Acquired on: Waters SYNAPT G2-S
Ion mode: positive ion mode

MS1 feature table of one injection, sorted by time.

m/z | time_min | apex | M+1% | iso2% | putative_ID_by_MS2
622.3215 | 5.41 | 2.8e4 | - | - |
622.0708 | 5.41 | 2.1e4 | 92 | - |
675.7735 | 5.53 | 1.9e4 | 64 | - |
136.0622 | 5.68 | 4.3e4 | - | - |
298.0959 | 5.68 | 3.7e4 | 17 | - |
246.1697 | 5.68 | 1.8e4 | 11 | - |
305.1569 | 5.76 | 3.3e4 | - | - |
348.0697 | 5.82 | 3.8e4 | - | - |
304.1748 | 5.82 | 3.2e4 | 15 | - |
786.1605 | 5.82 | 3.2e4 | - | - |
439.0997 | 5.82 | 2.9e4 | - | - |
407.1583 | 5.91 | 1.6e4 | - | - |
255.0646 | 6.11 | 3.1e4 | 16 | - |
431.0957 | 6.11 | 2.2e4 | - | - | C21H19O10+
113.9641 | 6.26 | 2.8e4 | 5 | - |
133.0764 | 6.26 | 2.5e4 | 11 | - |
230.8896 | 6.26 | 2.2e4 | 6 | 7 |
214.9172 | 6.32 | 3.9e4 | - | - |
327.2006 | 6.47 | 8.5e4 | - | - |
285.0975 | 6.47 | 2.1e4 | 23 | - |
316.2110 | 6.76 | 2.0e4 | 22 | - |
377.1444 | 6.90 | 3.9e5 | 18 | - | C17H21N4O6+
400.1294 | 6.90 | 4.8e4 | - | - |
777.8788 | 6.96 | 2.7e4 | 60 | - |
777.6279 | 6.96 | 2.1e4 | 114 | - |
371.2263 | 7.02 | 9.5e4 | - | - |
393.2081 | 7.02 | 6.3e4 | - | - |
428.1875 | 7.02 | 3.9e4 | 20 | - |
314.1827 | 7.11 | 1.8e4 | 16 | - |
255.0647 | 7.17 | 6.0e4 | - | - |
431.0958 | 7.17 | 5.7e4 | - | - |
759.3673 | 7.25 | 2.7e4 | - | - |
758.9670 | 7.32 | 5.3e4 | - | - |
758.7665 | 7.32 | 4.7e4 | 13 | - |
759.1670 | 7.32 | 3.9e4 | - | - |
758.5667 | 7.32 | 2.5e4 | 43 | - |
234.1484 | 7.32 | 2.2e4 | 17 | - |
519.1131 | 7.40 | 3.3e5 | - | - |
475.1240 | 7.40 | 2.9e5 | - | - |
316.2109 | 7.52 | 2.3e4 | - | - |
660.7685 | 7.61 | 3.3e5 | - | - |
660.9118 | 7.61 | 3.2e5 | - | - |
660.6253 | 7.61 | 2.8e5 | - | - |
578.2984 | 7.61 | 1.6e5 | - | - |
578.4237 | 7.61 | 1.4e5 | - | - |
770.5611 | 7.61 | 1.4e5 | 112 | - |
661.1981 | 7.61 | 1.3e5 | - | - |
578.5493 | 7.61 | 9.4e4 | - | - |
578.0475 | 7.61 | 4.8e4 | - | - |
578.8002 | 7.61 | 3.1e4 | - | - |
683.9187 | 7.61 | 3.0e4 | - | - |
478.2334 | 7.61 | 2.8e4 | - | - |
637.3090 | 7.61 | 2.3e4 | 78 | - |
702.2117 | 7.61 | 2.0e4 | - | - |
659.3353 | 7.61 | 1.9e4 | - | - |
702.3552 | 7.61 | 1.9e4 | 25 | 13 |
661.0550 | 7.67 | 2.2e5 | - | - |
679.0621 | 7.67 | 2.1e5 | - | - |
770.7285 | 7.67 | 1.7e5 | - | - |
678.9192 | 7.67 | 1.6e5 | - | - |
709.9295 | 7.67 | 1.1e5 | - | - |
594.3052 | 7.67 | 9.0e4 | - | - |
679.4916 | 7.67 | 8.9e4 | - | - |
709.7869 | 7.67 | 7.8e4 | - | - |
661.3416 | 7.67 | 7.7e4 | - | - |
710.2170 | 7.67 | 7.3e4 | - | - |
792.4057 | 7.67 | 5.9e4 | - | - |
679.6344 | 7.67 | 4.5e4 | - | - |
671.0597 | 7.67 | 3.8e4 | - | - |
670.9161 | 7.67 | 3.6e4 | - | - |
827.9154 | 7.67 | 3.5e4 | 95 | - |
671.2043 | 7.67 | 3.1e4 | - | - |
791.7367 | 7.67 | 3.0e4 | - | - |
670.7739 | 7.67 | 3.0e4 | - | - |
621.4411 | 7.67 | 3.0e4 | - | - |
709.6436 | 7.67 | 3.0e4 | - | - |
710.5021 | 7.67 | 2.5e4 | - | - |
782.7343 | 7.67 | 2.0e4 | - | - |
621.5649 | 7.67 | 1.9e4 | - | - |
782.5669 | 7.67 | 1.9e4 | 73 | - |
671.3457 | 7.67 | 1.9e4 | - | - |
587.3032 | 7.67 | 1.6e4 | - | - |
551.2856 | 7.67 | 1.6e4 | 38 | - |
565.6002 | 7.82 | 3.1e4 | 97 | - |
447.0903 | 7.90 | 3.0e4 | 22 | - | C21H19O11+
271.0593 | 7.90 | 3.0e4 | - | - |
308.2170 | 7.90 | 2.1e4 | 15 | - |
179.0637 | 8.02 | 1.6e4 | - | - |
234.1483 | 8.17 | 2.1e4 | 16 | - |
541.2606 | 8.52 | 1.7e4 | - | - |
447.0906 | 8.61 | 8.2e4 | 21 | - |
271.0596 | 8.61 | 7.7e4 | - | - |
469.0724 | 8.61 | 1.8e4 | - | - |
779.3870 | 8.75 | 1.6e4 | 47 | - |
234.1485 | 8.90 | 5.9e4 | - | - | C14H20NO2+
308.0902 | 8.90 | 1.6e4 | - | - |
129.1391 | 9.11 | 1.9e4 | - | - |
255.0648 | 9.31 | 5.5e4 | - | - |
234.1483 | 9.40 | 4.7e4 | - | - | C14H20NO2+
411.1974 | 9.46 | 3.4e5 | 18 | - | C19H32NaO8+
177.1638 | 9.46 | 6.9e4 | - | - |
433.1788 | 9.46 | 5.8e4 | - | - |
549.2639 | 9.46 | 2.3e4 | 36 | - |
777.8781 | 9.52 | 8.5e4 | - | - |
436.1584 | 9.61 | 2.9e4 | - | - |
441.1140 | 9.67 | 1.2e5 | - | - |
758.9671 | 9.67 | 7.7e4 | - | - |
759.1673 | 9.67 | 6.9e4 | - | - |
758.7671 | 9.67 | 6.0e4 | - | - |
759.3666 | 9.67 | 4.0e4 | - | - |
552.2572 | 9.75 | 3.3e4 | - | - |
530.2751 | 9.75 | 3.1e4 | - | - |
574.2396 | 9.75 | 2.4e4 | - | - |
637.3092 | 9.75 | 1.9e4 | - | - |
835.4140 | 9.82 | 2.1e4 | - | - |
513.2970 | 9.90 | 6.5e5 | - | - |
495.2861 | 9.90 | 1.7e4 | - | - |
554.2732 | 9.97 | 6.3e4 | 36 | - |
576.2553 | 9.97 | 4.2e4 | - | - |
792.4053 | 9.97 | 2.7e4 | - | - |
570.2407 | 9.97 | 1.7e4 | - | - |
658.8347 | 9.97 | 1.7e4 | 82 | - |
460.2496 | 10.03 | 2.2e5 | 27 | - |
448.2497 | 10.03 | 2.0e5 | - | - |
335.2355 | 10.03 | 4.7e4 | 25 | - |
478.2598 | 10.12 | 3.5e5 | 27 | - |
494.2545 | 10.12 | 1.6e5 | 27 | - |
496.2696 | 10.12 | 1.4e5 | 25 | - |
514.2802 | 10.12 | 4.5e4 | - | - |
512.2657 | 10.12 | 4.4e4 | - | - |
516.2956 | 10.12 | 2.9e4 | - | - |
353.2458 | 10.12 | 2.7e4 | - | - |
458.2332 | 10.12 | 2.1e4 | - | - |
463.2682 | 10.18 | 1.8e6 | - | - |
337.2515 | 10.18 | 1.0e6 | 23 | - |
355.2618 | 10.18 | 4.7e5 | 23 | 3 |
319.2409 | 10.18 | 2.7e5 | 24 | - |
450.2654 | 10.18 | 2.6e5 | 25 | - |
462.3553 | 10.18 | 1.7e5 | - | - |
128.0622 | 10.18 | 5.1e4 | - | - |
309.2564 | 10.18 | 4.9e4 | 22 | - |
208.0634 | 10.18 | 4.5e4 | - | - |
159.1167 | 10.18 | 4.2e4 | - | - |
223.1476 | 10.18 | 3.5e4 | 20 | - |
161.1323 | 10.18 | 3.2e4 | - | - |
314.1408 | 10.18 | 3.2e4 | 18 | - |
300.1255 | 10.18 | 2.8e4 | 19 | - |
288.1255 | 10.18 | 1.9e4 | - | - |
129.0689 | 10.18 | 1.9e4 | - | - |
115.0544 | 10.18 | 1.8e4 | - | - |
239.1788 | 10.18 | 1.7e4 | 21 | - |
263.1785 | 10.18 | 1.5e4 | - | - |
480.2760 | 10.27 | 6.7e6 | 36 | 10 |
538.2782 | 10.27 | 7.8e5 | 27 | 8 |
126.0222 | 10.27 | 2.0e5 | 3 | 4 |
502.2572 | 10.27 | 7.3e4 | 27 | - |
480.5797 | 10.27 | 1.8e4 | - | - |
555.2550 | 10.27 | 1.7e4 | - | - |
769.3621 | 10.33 | 2.2e4 | - | - |
496.2711 | 10.42 | 6.0e6 | 32 | - | C26H42NO6S+
478.2606 | 10.42 | 3.6e6 | 27 | - |
536.2630 | 10.42 | 1.3e6 | - | - |
353.2465 | 10.42 | 5.2e5 | 23 | - |
371.2569 | 10.42 | 1.8e5 | - | - |
476.2443 | 10.42 | 6.6e4 | 29 | - |
448.2499 | 10.42 | 6.3e4 | - | - |
325.2514 | 10.42 | 5.1e4 | 25 | - |
299.1380 | 10.42 | 1.7e4 | - | - |
460.2499 | 10.48 | 1.8e6 | 26 | - |
335.2362 | 10.48 | 6.9e5 | 22 | - | C24H31O+
514.2812 | 10.48 | 3.2e5 | - | - |
518.2524 | 10.48 | 2.5e5 | - | - |
317.2255 | 10.48 | 1.7e5 | - | - |
307.2413 | 10.48 | 7.1e4 | - | - |
235.1477 | 10.48 | 4.3e4 | 20 | - |
378.1717 | 10.48 | 3.5e4 | - | - |
253.1581 | 10.48 | 2.9e4 | - | - |
291.2096 | 10.48 | 2.1e4 | - | - |
249.1631 | 10.48 | 1.5e4 | - | - |
165.0699 | 10.55 | 8.3e4 | - | - |
153.0694 | 10.55 | 4.5e4 | - | - |
167.0853 | 10.55 | 2.5e4 | - | - |
181.1010 | 10.55 | 2.5e4 | - | - |
197.1321 | 10.55 | 2.4e4 | 19 | - |
193.1007 | 10.55 | 2.4e4 | - | - |
171.1166 | 10.55 | 2.2e4 | 18 | - |
195.1161 | 10.55 | 1.9e4 | - | - |
143.0853 | 10.55 | 1.7e4 | - | - |
462.2665 | 10.63 | 8.2e6 | 47 | 14 | C26H40NO4S+
337.2516 | 10.63 | 1.8e6 | 23 | 4 |
319.2411 | 10.63 | 5.8e5 | 22 | 3 |
209.1322 | 10.63 | 2.7e5 | 16 | - | C16H17+
227.1425 | 10.63 | 1.2e5 | 16 | - |
179.0851 | 10.63 | 8.1e4 | 21 | - |
462.5662 | 10.63 | 6.0e4 | 12 | - |
141.0699 | 10.63 | 5.7e4 | - | - |
152.0621 | 10.63 | 5.7e4 | - | - |
178.0776 | 10.63 | 5.4e4 | - | - |
183.1165 | 10.63 | 5.2e4 | 17 | - |
354.1717 | 10.63 | 4.3e4 | 19 | - |
352.1565 | 10.63 | 4.2e4 | 22 | - |
199.1478 | 10.63 | 4.2e4 | 18 | - |
211.1476 | 10.63 | 4.2e4 | 17 | - |
293.2254 | 10.63 | 4.0e4 | 23 | - |
366.1721 | 10.63 | 3.9e4 | 22 | - |
295.2045 | 10.63 | 3.8e4 | 21 | - |
155.0855 | 10.63 | 3.7e4 | - | - |
225.1633 | 10.63 | 3.7e4 | 19 | - |
368.1874 | 10.63 | 3.5e4 | - | - |
241.1581 | 10.63 | 3.3e4 | 18 | - |
169.1010 | 10.63 | 3.3e4 | - | - |
213.1634 | 10.63 | 3.1e4 | - | - |
463.3037 | 10.63 | 3.1e4 | - | - |
463.2149 | 10.63 | 3.0e4 | - | - |
157.1010 | 10.63 | 2.9e4 | - | - |
463.1307 | 10.63 | 2.8e4 | - | - |
142.0770 | 10.63 | 2.7e4 | - | - |
229.1580 | 10.63 | 2.7e4 | 17 | - |
194.1082 | 10.63 | 2.6e4 | - | - |
227.1787 | 10.63 | 2.4e4 | 18 | - |
237.1631 | 10.63 | 2.3e4 | 21 | - |
241.1943 | 10.63 | 2.0e4 | 23 | - |
444.2546 | 10.63 | 1.8e4 | - | - |
166.0753 | 10.63 | 1.8e4 | - | - |
412.2825 | 10.63 | 1.8e4 | - | - |
243.1737 | 10.63 | 1.8e4 | - | - |
277.1942 | 10.63 | 1.8e4 | 27 | - |
295.2407 | 10.63 | 1.6e4 | 23 | - |
156.0921 | 10.63 | 1.6e4 | - | - |
463.2311 | 10.63 | 1.5e4 | 48 | - |
420.2183 | 10.70 | 3.6e4 | 25 | - |
554.2506 | 10.78 | 7.7e4 | 29 | 14 |
502.2572 | 10.78 | 6.2e4 | 28 | - |
413.2644 | 10.78 | 5.7e4 | 26 | - |
484.2467 | 10.78 | 4.5e4 | 27 | - |
395.2538 | 10.78 | 2.7e4 | 28 | - |
520.2676 | 10.85 | 1.8e5 | 25 | 9 |
540.2796 | 10.85 | 4.1e4 | - | - |
560.2596 | 10.93 | 5.4e4 | 29 | 11 |
428.2779 | 10.93 | 2.4e4 | - | - |
387.2512 | 11.00 | 9.2e4 | 24 | - |
447.2696 | 11.00 | 5.1e4 | - | - |
542.2492 | 11.00 | 3.8e4 | 27 | - |
369.2408 | 11.00 | 3.4e4 | 26 | - |
351.2303 | 11.00 | 2.1e4 | 26 | - |
593.3266 | 11.00 | 1.6e4 | - | - |
430.2929 | 11.06 | 4.8e5 | - | - |
412.2826 | 11.06 | 2.8e5 | - | - |
666.3808 | 11.06 | 1.8e5 | - | - |
511.2997 | 11.06 | 8.6e4 | - | - |
460.2491 | 11.06 | 3.1e4 | 36 | - |
456.3134 | 11.06 | 2.5e4 | - | - |
668.3917 | 11.06 | 2.2e4 | - | - |
578.3103 | 11.06 | 2.0e4 | - | - |
503.2971 | 11.06 | 1.7e4 | - | - |
355.2617 | 11.15 | 1.8e6 | 23 | - | C24H35O2+
373.2721 | 11.15 | 4.5e5 | 23 | - |
671.3365 | 11.15 | 3.5e5 | 36 | 10 |
613.3340 | 11.15 | 1.4e5 | - | - |
631.3439 | 11.15 | 1.3e5 | 36 | - |
476.2807 | 11.15 | 8.2e4 | - | - |
159.1167 | 11.15 | 5.6e4 | 14 | - |
393.3132 | 11.15 | 5.3e4 | 32 | - |
478.2596 | 11.15 | 5.2e4 | 32 | - |
365.2823 | 11.15 | 4.6e4 | - | - |
473.3225 | 11.15 | 3.5e4 | 49 | - |
255.2098 | 11.15 | 3.4e4 | 16 | - |
343.2622 | 11.15 | 3.2e4 | - | - |
173.1323 | 11.15 | 3.1e4 | - | - |
685.3523 | 11.15 | 2.8e4 | - | - |
161.1323 | 11.15 | 2.7e4 | - | - |
147.1168 | 11.15 | 2.2e4 | - | - |
505.3115 | 11.15 | 2.2e4 | - | - |
325.2512 | 11.15 | 1.9e4 | - | - |
419.2922 | 11.15 | 1.9e4 | - | - |
469.3270 | 11.15 | 1.8e4 | - | - |
383.2927 | 11.15 | 1.7e4 | - | - |
423.2862 | 11.15 | 1.7e4 | - | - |
494.2911 | 11.15 | 1.6e4 | - | - |
353.2460 | 11.21 | 1.9e6 | 24 | - |
335.2356 | 11.21 | 6.9e5 | 22 | - |
371.2566 | 11.21 | 6.5e5 | 23 | - |
429.2592 | 11.21 | 4.6e5 | 24 | - |
431.2745 | 11.21 | 2.7e5 | - | - |
317.2250 | 11.21 | 2.2e5 | - | - |
389.2667 | 11.21 | 2.1e5 | - | - |
271.1682 | 11.21 | 1.7e5 | - | - |
411.3237 | 11.21 | 1.3e5 | 29 | - |
235.1475 | 11.21 | 1.3e5 | - | - |
341.2461 | 11.21 | 1.1e5 | - | - |
426.3002 | 11.21 | 6.7e4 | - | - |
429.3347 | 11.21 | 5.8e4 | - | - |
391.2816 | 11.21 | 4.6e4 | - | - |
285.1837 | 11.21 | 4.1e4 | - | - |
165.0697 | 11.21 | 3.5e4 | - | - |
506.2909 | 11.21 | 3.4e4 | - | - |
128.0622 | 11.21 | 3.4e4 | - | - |
183.1164 | 11.21 | 3.3e4 | - | - |
225.1633 | 11.21 | 3.2e4 | - | - |
211.1477 | 11.21 | 3.1e4 | - | - |
169.1011 | 11.21 | 3.1e4 | - | - |
245.1529 | 11.21 | 2.9e4 | - | - |
185.1322 | 11.21 | 2.9e4 | - | - |
197.1320 | 11.21 | 2.8e4 | - | - |
307.2408 | 11.21 | 2.8e4 | - | - |
487.3364 | 11.21 | 2.8e4 | - | - |
141.0700 | 11.21 | 2.7e4 | - | - |
155.0855 | 11.21 | 2.6e4 | - | - |
444.3100 | 11.21 | 2.6e4 | - | - |
143.0854 | 11.21 | 2.4e4 | - | - |
152.0619 | 11.21 | 2.3e4 | - | - |
153.0693 | 11.21 | 2.2e4 | - | - |
561.2452 | 11.21 | 2.0e4 | - | - |
195.1163 | 11.21 | 2.0e4 | - | - |
251.1788 | 11.21 | 1.9e4 | 29 | - |
504.2730 | 11.30 | 3.0e5 | 28 | 9 |
486.2625 | 11.30 | 2.3e5 | 27 | 8 |
382.2030 | 11.30 | 6.0e4 | - | - |
208.0634 | 11.30 | 5.3e4 | - | - |
299.1377 | 11.30 | 5.0e4 | - | - |
126.0222 | 11.30 | 4.5e4 | - | - |
354.1718 | 11.30 | 4.3e4 | - | - |
201.1634 | 11.30 | 4.0e4 | - | - |
215.1790 | 11.30 | 3.0e4 | - | - |
175.1481 | 11.30 | 2.5e4 | - | - |
189.1634 | 11.30 | 1.6e4 | - | - |
464.2811 | 11.36 | 6.5e6 | 35 | 9 |
522.2833 | 11.36 | 7.4e5 | 26 | - |
339.2668 | 11.36 | 2.3e5 | 23 | - |
417.3344 | 11.36 | 1.1e5 | 28 | - |
321.2564 | 11.36 | 8.1e4 | - | - |
647.3366 | 11.36 | 5.4e4 | 39 | - |
301.2151 | 11.36 | 2.1e4 | - | - |
607.3434 | 11.36 | 2.0e4 | - | - |
509.2867 | 11.36 | 1.7e4 | - | - |
482.2909 | 11.44 | 3.4e5 | - | - |
399.3240 | 11.44 | 1.3e5 | 29 | 5 |
512.3339 | 11.44 | 1.1e5 | - | - |
544.2651 | 11.44 | 1.0e5 | 29 | - |
437.3029 | 11.44 | 7.8e4 | 29 | - |
475.3371 | 11.44 | 6.9e4 | 26 | - |
397.2696 | 11.44 | 6.6e4 | - | - |
457.3279 | 11.44 | 5.5e4 | 24 | - |
502.2961 | 11.44 | 4.6e4 | - | - |
439.3182 | 11.44 | 3.9e4 | 31 | - |
419.2921 | 11.44 | 2.6e4 | - | - |
453.2972 | 11.44 | 2.5e4 | 38 | - |
229.1582 | 11.44 | 2.3e4 | - | - |
500.3016 | 11.44 | 2.3e4 | - | - |
373.2725 | 11.51 | 6.4e5 | 24 | - |
381.3136 | 11.51 | 1.1e5 | 28 | - |
536.3328 | 11.51 | 3.6e4 | - | - |
145.1012 | 11.51 | 3.1e4 | 12 | - |
485.2862 | 11.51 | 3.1e4 | - | - |
239.1787 | 11.51 | 2.8e4 | 20 | - |
522.3214 | 11.51 | 2.6e4 | - | - |
486.2948 | 11.51 | 2.3e4 | - | - |
254.1991 | 11.51 | 2.2e4 | - | - |
363.3030 | 11.51 | 1.8e4 | - | - |
221.1534 | 11.51 | 1.6e4 | - | - |
187.1479 | 11.51 | 1.6e4 | - | - |
355.2624 | 11.57 | 4.4e6 | 27 | 3 |
413.3034 | 11.57 | 5.1e5 | 36 | - | C27H41O3+
431.2750 | 11.57 | 4.8e5 | 23 | - |
337.2514 | 11.57 | 2.4e5 | 23 | - |
489.3162 | 11.57 | 2.4e5 | 28 | - |
431.3132 | 11.57 | 1.7e5 | 28 | - |
319.2408 | 11.57 | 1.3e5 | 24 | - |
504.3108 | 11.57 | 7.3e4 | - | - |
213.1634 | 11.57 | 5.5e4 | 15 | - |
209.1323 | 11.57 | 4.7e4 | - | - |
615.3489 | 11.57 | 4.7e4 | - | - |
593.3284 | 11.57 | 4.2e4 | - | - |
245.1529 | 11.57 | 3.7e4 | - | - |
597.3435 | 11.57 | 3.3e4 | 26 | - |
241.1945 | 11.57 | 3.3e4 | - | - |
227.1426 | 11.57 | 3.2e4 | - | - |
227.1789 | 11.57 | 3.0e4 | - | - |
247.1684 | 11.57 | 2.7e4 | - | - |
467.3130 | 11.57 | 2.1e4 | 35 | - |
259.1688 | 11.57 | 2.1e4 | - | - |
616.3154 | 11.57 | 2.1e4 | - | - |
273.1838 | 11.57 | 2.1e4 | - | - |
313.2150 | 11.57 | 1.8e4 | - | - |
546.3189 | 11.57 | 1.7e4 | - | - |
516.3117 | 11.66 | 1.4e5 | 34 | - |
501.3180 | 11.66 | 1.0e5 | - | - |
368.2779 | 11.66 | 8.0e4 | - | - |
105.0701 | 11.66 | 5.3e4 | - | - |
397.3085 | 11.66 | 4.5e4 | - | - |
445.2927 | 11.66 | 4.1e4 | - | - |
534.3207 | 11.66 | 3.9e4 | - | - |
421.3081 | 11.66 | 2.6e4 | 34 | - |
560.2599 | 11.66 | 2.1e4 | - | - |
478.2945 | 11.66 | 1.6e4 | - | - |
409.2716 | 11.66 | 1.6e4 | - | - |
671.3365 | 11.72 | 1.1e5 | - | - |
629.3286 | 11.72 | 8.7e4 | 38 | - |
455.3132 | 11.72 | 5.1e4 | - | - |
669.3214 | 11.72 | 4.5e4 | 37 | - |
